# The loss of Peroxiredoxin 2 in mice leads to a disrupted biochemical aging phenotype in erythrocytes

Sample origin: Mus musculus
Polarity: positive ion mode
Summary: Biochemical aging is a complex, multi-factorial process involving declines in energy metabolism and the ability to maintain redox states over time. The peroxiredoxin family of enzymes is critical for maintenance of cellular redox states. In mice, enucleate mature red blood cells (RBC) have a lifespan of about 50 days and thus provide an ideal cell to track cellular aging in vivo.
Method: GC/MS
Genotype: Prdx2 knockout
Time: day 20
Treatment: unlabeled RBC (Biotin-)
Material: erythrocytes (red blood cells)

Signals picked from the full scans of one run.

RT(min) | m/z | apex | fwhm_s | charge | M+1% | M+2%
6.46 | 341.2 | 1.8e5 | 2 | - | - | -
6.46 | 149.1 | 7.0e4 | 6 | - | - | -
6.47 | 281.1 | 1.4e5 | 3 | - | - | -
6.49 | 133.1 | 9.8e4 | 3 | - | - | -
6.49 | 175.2 | 7.9e4 | 1 | - | - | -
6.49 | 100.1 | 6.9e4 | 2 | - | - | -
6.49 | 248.2 | 6.9e4 | 2 | - | - | -
6.49 | 176.2 | 6.7e4 | 1 | - | - | -
6.49 | 208.2 | 1.5e5 | 4 | - | - | -
6.49 | 86.2 | 7.9e4 | 2 | - | - | -
6.50 | 191.0 | 1.4e5 | 2 | - | - | -
6.52 | 188.2 | 1.1e5 | 1 | - | - | -
6.54 | 133.4 | 7.6e4 | 1 | - | - | -
6.54 | 282.2 | 7.2e4 | 1 | - | - | -
6.55 | 146.2 | 1.2e5 | 2 | - | - | -
6.55 | 55.2 | 1.1e5 | 1 | - | - | -
6.55 | 247.4 | 9.4e4 | 1 | - | - | -
6.55 | 145.2 | 6.8e4 | 1 | - | - | -
6.55 | 72.4 | 1.5e5 | 5 | - | - | -
6.58 | 281.1 | 1.2e5 | 2 | - | - | -
6.58 | 145.2 | 1.1e5 | 3 | - | - | -
6.58 | 58.1 | 6.7e4 | 3 | - | - | -
6.58 | 410.3 | 8.6e4 | 1 | - | - | -
6.58 | 208.9 | 7.6e4 | 3 | - | - | -
6.58 | 132.9 | 7.2e4 | 2 | - | - | -
6.59 | 205.1 | 6.7e4 | 2 | - | - | -
6.59 | 95.6 | 7.9e4 | 1 | - | - | -
6.59 | 59.2 | 6.6e4 | 2 | - | - | -
6.62 | 206.3 | 7.5e4 | 2 | - | - | -
6.64 | 191.1 | 8.7e4 | 3 | - | - | -
6.64 | 72.1 | 1.4e5 | 2 | - | - | -
6.64 | 149.2 | 7.8e4 | 6 | - | - | -
6.64 | 148.1 | 9.9e4 | 4 | - | - | -
6.64 | 193.2 | 6.9e4 | 1 | - | - | -
6.65 | 282.2 | 7.0e4 | 2 | - | - | -
6.65 | 133.3 | 8.3e4 | 2 | - | - | -
6.66 | 133.1 | 8.3e4 | 3 | - | - | -
6.66 | 221.0 | 8.8e4 | 1 | - | - | -
6.70 | 132.8 | 6.6e4 | 9 | - | - | -
6.71 | 120.1 | 7.3e4 | 2 | - | - | -
6.73 | 146.2 | 8.0e4 | 4 | - | - | -
6.74 | 191.1 | 1.3e5 | 3 | - | - | -
6.74 | 221.2 | 1.1e5 | 2 | - | - | -
6.74 | 149.1 | 8.9e4 | 3 | - | - | -
6.74 | 224.9 | 8.8e4 | 2 | - | - | -
6.75 | 281.2 | 2.3e5 | 2 | - | - | -
6.75 | 410.2 | 1.7e5 | 1 | - | - | -
6.75 | 297.2 | 1.0e5 | 2 | - | - | -
6.75 | 193.1 | 1.0e5 | 1 | - | - | -
6.75 | 322.1 | 7.8e4 | 1 | - | - | -
6.75 | 283.2 | 7.4e4 | 1 | - | - | -
6.75 | 209.1 | 2.0e5 | 2 | - | - | -
6.75 | 144.1 | 1.3e5 | 1 | - | - | -
6.75 | 160.2 | 1.2e5 | 1 | - | - | -
6.75 | 279.2 | 9.5e4 | 1 | - | - | -
6.75 | 71.1 | 8.2e4 | 2 | - | - | -
6.75 | 225.3 | 8.0e4 | 2 | - | - | -
6.75 | 131.1 | 6.4e4 | 4 | - | - | -
6.76 | 69.0 | 1.5e5 | 3 | - | - | -
6.76 | 206.4 | 1.4e5 | 3 | - | - | -
6.76 | 117.0 | 7.7e4 | 3 | - | - | -
6.76 | 148.1 | 1.1e5 | 2 | - | - | -
6.76 | 78.0 | 7.6e4 | 1 | - | - | -
6.76 | 282.1 | 8.0e4 | 2 | - | - | -
6.77 | 295.2 | 2.6e5 | 2 | - | - | -
6.77 | 299.2 | 1.9e5 | 1 | - | - | -
6.77 | 300.1 | 1.1e5 | 1 | - | - | -
6.77 | 96.1 | 9.5e4 | 1 | - | - | -
6.77 | 296.2 | 9.5e4 | 1 | - | - | -
6.77 | 211.1 | 7.9e4 | 1 | - | - | -
6.77 | 68.3 | 7.2e4 | 2 | - | - | -
6.77 | 168.1 | 7.0e4 | 2 | - | - | -
6.77 | 298.4 | 6.6e4 | 1 | - | - | -
6.77 | 72.1 | 2.1e5 | 3 | - | - | -
6.77 | 167.7 | 8.7e4 | 2 | - | - | -
6.77 | 100.1 | 8.7e4 | 2 | - | - | -
6.78 | 75.1 | 3.1e5 | 4 | - | - | -
6.78 | 70.1 | 2.1e5 | 1 | - | - | -
6.78 | 186.1 | 2.0e5 | 1 | - | - | -
6.78 | 205.5 | 1.1e5 | 2 | - | - | -
6.78 | 59.1 | 1.0e5 | 3 | - | - | -
6.78 | 99.8 | 8.9e4 | 2 | - | - | -
6.78 | 116.0 | 8.6e4 | 1 | - | - | -
6.78 | 188.0 | 7.4e4 | 2 | - | - | -
6.78 | 76.1 | 1.1e5 | 3 | - | - | -
6.78 | 56.1 | 9.3e4 | 2 | - | - | -
6.78 | 188.3 | 7.5e4 | 4 | - | - | -
6.79 | 187.3 | 6.7e4 | 2 | - | - | -
6.81 | 96.1 | 7.7e4 | 4 | - | - | -
6.82 | 86.2 | 1.4e5 | 2 | - | - | -
6.82 | 146.5 | 9.3e4 | 2 | - | - | -
6.83 | 192.1 | 7.4e4 | 5 | - | - | -
6.84 | 206.3 | 9.9e4 | 1 | - | - | -
6.86 | 221.2 | 1.0e5 | 1 | - | - | -
6.88 | 144.3 | 7.5e4 | 1 | - | - | -
6.90 | 146.5 | 1.9e5 | 2 | - | - | -
6.90 | 201.3 | 8.5e4 | 1 | - | - | -
6.90 | 72.0 | 3.0e5 | 2 | - | - | -
6.90 | 191.1 | 1.2e5 | 2 | - | - | -
6.90 | 190.2 | 8.9e4 | 2 | - | - | -
